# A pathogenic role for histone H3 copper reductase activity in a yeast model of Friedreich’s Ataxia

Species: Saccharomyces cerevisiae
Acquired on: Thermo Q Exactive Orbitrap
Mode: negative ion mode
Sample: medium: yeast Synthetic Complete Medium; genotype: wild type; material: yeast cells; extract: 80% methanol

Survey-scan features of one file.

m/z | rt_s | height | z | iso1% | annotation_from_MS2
148.0423 | 304 | 1.2e8 | 1 | 7 |
357.0880 | 304 | 1.7e7 | 1 | 11 |
396.1146 | 304 | 3.6e6 | 1 | 14 |
310.0882 | 304 | 3.5e6 | - | - |
257.0770 | 304 | 2.1e6 | - | - |
163.0597 | 304 | 2.0e6 | - | - |
260.1032 | 304 | 1.9e6 | - | - |
267.0727 | 307 | 7.4e7 | 1 | 11 |
250.0672 | 307 | 1.5e7 | 1 | 8 |
330.0680 | 307 | 6.2e6 | 1 | 8 |
206.0480 | 307 | 2.4e6 | 1 | 8 |
535.1524 | 307 | 2.3e6 | 1 | 23 | C20H23N8O10-
147.0648 | 307 | 1.8e6 | - | - |
269.0441 | 307 | 1.6e6 | - | - |
155.0084 | 309 | 5.6e7 | 1 | 5 |
187.0711 | 309 | 5.1e7 | 1 | 7 |
111.0185 | 309 | 2.0e7 | 1 | 3 |
208.0273 | 309 | 1.8e7 | 1 | 6 |
91.0386 | 309 | 5.6e6 | - | - |
271.0234 | 309 | 4.8e6 | - | - |
364.0446 | 309 | 3.1e6 | - | - |
423.0894 | 309 | 2.2e6 | 1 | 16 |
343.0883 | 312 | 2.3e6 | 1 | 15 |
203.0814 | 315 | 4.4e7 | 1 | 11 |
189.0867 | 315 | 3.0e6 | 1 | 7 |
283.1039 | 315 | 2.3e6 | 1 | 12 |
136.0388 | 318 | 2.3e8 | 1 | 0 |
137.0422 | 318 | 1.7e7 | 1 | 3 |
144.0287 | 318 | 4.7e6 | 1 | 5 |
157.0604 | 318 | 2.3e6 | 1 | 5 |
126.0182 | 318 | 1.7e6 | - | - |
146.0444 | 321 | 3.0e7 | 1 | 5 |
203.0663 | 321 | 2.5e6 | 1 | 7 |
225.0982 | 321 | 2.3e6 | 1 | 9 |
177.0391 | 321 | 1.8e6 | - | - |
216.0978 | 321 | 1.6e6 | 1 | 7 |
91.0386 | 323 | 5.4e6 | - | - |
215.1025 | 323 | 1.5e6 | 1 | 11 |
126.9035 | 327 | 2.5e6 | - | - |
219.0975 | 329 | 5.7e6 | 1 | 8 |
189.0755 | 329 | 3.9e6 | 1 | 8 |
242.0775 | 329 | 3.5e6 | 1 | 9 |
124.9899 | 329 | 2.7e6 | - | - |
185.0207 | 329 | 2.1e6 | 1 | 5 |
155.0448 | 332 | 2.0e7 | 1 | 5 |
274.1037 | 332 | 1.8e6 | 1 | 9 |
251.1028 | 335 | 4.9e6 | 1 | 12 |
199.0364 | 338 | 1.5e7 | 1 | 5 |
91.0385 | 338 | 3.7e6 | - | - |
443.1058 | 338 | 2.8e6 | 1 | 16 |
173.0918 | 338 | 1.6e6 | - | - |
243.0613 | 340 | 4.0e7 | 1 | 10 |
233.0769 | 340 | 9.9e6 | 1 | 8 |
157.0240 | 340 | 8.9e6 | 1 | 5 |
157.0491 | 340 | 8.7e6 | 1 | 7 |
192.0323 | 340 | 4.1e6 | - | - |
116.0702 | 343 | 1.3e8 | 1 | 5 |
418.1455 | 343 | 7.5e6 | 1 | 18 |
286.1876 | 343 | 4.1e6 | 1 | 11 |
150.0406 | 343 | 2.5e6 | 1 | 6 |
305.0804 | 343 | 1.7e6 | 1 | 12 |
293.1134 | 343 | 1.6e6 | - | - |
258.1814 | 346 | 7.7e6 | 1 | 12 |
255.1090 | 346 | 5.2e6 | 1 | 11 |
173.0555 | 346 | 4.5e6 | 1 | 17 |
174.0757 | 349 | 4.7e8 | 1 | 8 |
156.0652 | 349 | 1.4e7 | 1 | 7 |
349.1605 | 349 | 5.0e6 | 1 | 15 |
151.0246 | 349 | 4.6e6 | 1 | 5 |
174.0152 | 352 | 2.4e6 | 1 | 8 |
174.1349 | 352 | 1.9e6 | 1 | 9 |
326.1094 | 352 | 1.8e6 | 1 | 13 |
279.0977 | 355 | 3.6e6 | 1 | 16 |
362.1923 | 355 | 1.9e6 | 1 | 15 |
237.0867 | 357 | 1.6e6 | 1 | 16 |
216.0866 | 360 | 2.4e7 | 1 | 10 |
216.0975 | 360 | 5.0e6 | 1 | 9 |
291.1203 | 360 | 3.4e6 | 1 | 14 |
91.0385 | 360 | 3.2e6 | - | - |
260.0879 | 360 | 2.7e6 | 1 | 8 |
114.0407 | 360 | 1.7e6 | - | - |
158.0444 | 360 | 1.7e6 | - | - |
187.1074 | 363 | 2.7e8 | 1 | 9 |
114.0545 | 363 | 2.7e8 | 1 | 5 |
375.2236 | 363 | 1.7e7 | 1 | 18 |
175.0710 | 363 | 1.6e7 | 1 | 6 |
281.1068 | 363 | 1.4e7 | 1 | 13 |
202.0708 | 363 | 1.2e7 | 1 | 8 |
171.0761 | 363 | 2.3e6 | - | - |
142.0494 | 363 | 2.2e6 | 1 | 6 |
363.1872 | 363 | 1.9e6 | 1 | 14 |
251.1139 | 363 | 1.9e6 | 1 | 14 |
160.0601 | 366 | 2.6e7 | 1 | 6 |
259.1291 | 366 | 1.5e7 | 1 | 12 |
105.0178 | 366 | 5.0e6 | - | - |
151.0596 | 366 | 4.8e6 | 1 | 6 |
211.0823 | 366 | 4.0e6 | 1 | 8 |
441.2075 | 366 | 3.5e6 | 1 | 18 |
205.0818 | 369 | 2.7e7 | 1 | 7 |
273.1197 | 369 | 3.6e6 | 1 | 12 |
202.0819 | 369 | 2.8e6 | 1 | 6 |
275.0697 | 369 | 2.6e6 | 1 | 10 |
282.0835 | 369 | 2.5e6 | 1 | 11 |
346.1607 | 369 | 2.0e6 | 1 | 17 |
180.0652 | 371 | 1.0e8 | 1 | 10 |
246.1086 | 371 | 7.2e6 | 1 | 9 |
222.0430 | 371 | 2.8e6 | 1 | 7 |
434.1654 | 371 | 2.8e6 | 1 | 22 |
245.1133 | 374 | 1.1e7 | 1 | 10 |
459.1819 | 374 | 2.1e6 | 1 | 19 |
282.1199 | 374 | 2.0e6 | 1 | 12 |
241.0933 | 377 | 5.0e6 | 1 | 10 |
369.0975 | 377 | 2.1e6 | 1 | 13 |
269.0693 | 380 | 4.7e6 | 1 | 9 |
122.0233 | 380 | 4.1e6 | 1 | 6 |
135.0284 | 383 | 3.5e7 | 1 | 4 |
348.0860 | 383 | 3.6e6 | 1 | 11 |
132.0287 | 383 | 1.7e6 | - | - |
164.0373 | 386 | 1.1e7 | 1 | 4 |
145.0604 | 386 | 3.2e6 | 1 | 5 |
383.1132 | 389 | 7.0e6 | 1 | 15 | S-adenosylhomocysteine, C14H20N6O5S [M-H]-
259.0039 | 389 | 3.7e6 | 1 | 6 |
272.1721 | 389 | 2.8e6 | 1 | 11 |
203.1025 | 389 | 2.0e6 | 1 | 8 |
244.1657 | 392 | 6.4e6 | 1 | 12 |
175.0598 | 394 | 2.3e8 | 1 | 8 |
253.0920 | 394 | 1.1e7 | 1 | 9 |
102.0545 | 394 | 3.1e6 | 1 | 4 |
287.0513 | 397 | 3.8e6 | 1 | 10 |
130.0495 | 400 | 2.1e7 | 1 | 5 |
191.0548 | 403 | 1.1e7 | 1 | 8 |
312.1081 | 403 | 3.4e6 | 1 | 16 |
268.1044 | 403 | 2.6e6 | 1 | 11 |
175.0705 | 406 | 8.9e6 | 1 | 6 |
232.0929 | 406 | 4.3e6 | 1 | 9 |
357.1504 | 406 | 3.6e6 | 1 | 13 |
174.0759 | 406 | 3.3e6 | - | - |
202.0709 | 406 | 1.6e6 | 1 | 11 |
277.0855 | 406 | 1.5e6 | 1 | 10 |
181.0704 | 409 | 8.3e7 | 1 | 7 |
371.1354 | 409 | 1.9e7 | 1 | 13 |
370.1389 | 409 | 4.6e6 | - | - |
305.0440 | 415 | 2.6e7 | 1 | 10 |
165.0391 | 415 | 1.2e7 | 1 | 5 |
381.0792 | 415 | 2.2e6 | - | - |
330.0598 | 415 | 1.8e6 | 1 | 11 |
217.0473 | 417 | 1.6e8 | 1 | 6 |
199.0000 | 417 | 9.3e6 | 1 | 4 |
245.0424 | 417 | 4.8e6 | - | - |
96.9682 | 417 | 3.6e6 | - | - |
308.1149 | 417 | 3.3e6 | - | - |
347.1020 | 417 | 2.2e6 | 1 | 10 |
166.9736 | 417 | 1.9e6 | - | - |
247.0394 | 417 | 1.6e6 | - | - |
118.0494 | 420 | 7.8e8 | 1 | 5 |
215.0317 | 420 | 5.8e7 | 1 | 6 |
300.1290 | 420 | 5.8e7 | 1 | 12 |
245.1133 | 420 | 2.0e7 | 1 | 12 | Val-Glu, C10H18N2O5 [M-H]-
291.0649 | 420 | 1.8e7 | 1 | 10 |
280.1029 | 420 | 6.8e6 | - | - |
72.0076 | 420 | 5.7e6 | - | - |
245.0942 | 420 | 5.7e6 | 1 | 13 |
348.0860 | 420 | 4.1e6 | - | - |
275.0533 | 420 | 4.0e6 | - | - |
188.0663 | 420 | 3.5e6 | 1 | 6 |
328.1238 | 420 | 2.9e6 | 1 | 13 |
289.1034 | 420 | 2.5e6 | 1 | 12 |
337.1240 | 420 | 1.6e6 | 1 | 12 |
298.1134 | 423 | 1.2e8 | 1 | 11 |
176.0551 | 423 | 7.4e7 | 1 | 6 |
211.0824 | 423 | 7.7e6 | 1 | 9 |
74.0233 | 423 | 7.5e6 | - | - |
118.0449 | 423 | 6.9e6 | - | - |
158.0444 | 423 | 6.7e6 | 1 | 8 |
118.0458 | 423 | 6.6e6 | - | - |
118.0351 | 423 | 6.2e6 | - | - |
237.1082 | 423 | 6.0e6 | - | - |
191.0660 | 423 | 5.7e6 | 1 | 7 |
118.0538 | 423 | 4.8e6 | - | - |
259.0038 | 423 | 4.4e6 | 1 | 8 |
118.0157 | 423 | 3.9e6 | - | - |
118.0627 | 423 | 3.9e6 | - | - |
321.0482 | 423 | 3.2e6 | 1 | 13 |
358.1345 | 423 | 3.0e6 | - | - |
118.0663 | 423 | 2.7e6 | - | - |
119.0465 | 423 | 2.7e6 | - | - |
330.0369 | 423 | 2.6e6 | - | - |
118.0551 | 423 | 2.5e6 | - | - |
248.0225 | 423 | 2.2e6 | 1 | 9 |
118.0436 | 423 | 1.7e6 | - | - |
225.0869 | 423 | 1.5e6 | - | - |
154.0606 | 426 | 5.6e8 | 1 | 9 |
255.0535 | 426 | 7.7e6 | 1 | 10 |
118.0637 | 426 | 3.9e6 | - | - |
118.0151 | 426 | 3.9e6 | - | - |
273.1197 | 426 | 3.0e6 | - | - |
118.0306 | 426 | 2.4e6 | - | - |
118.0823 | 426 | 2.2e6 | - | - |
202.0708 | 426 | 1.6e6 | - | - |
366.0477 | 429 | 6.0e6 | - | - |
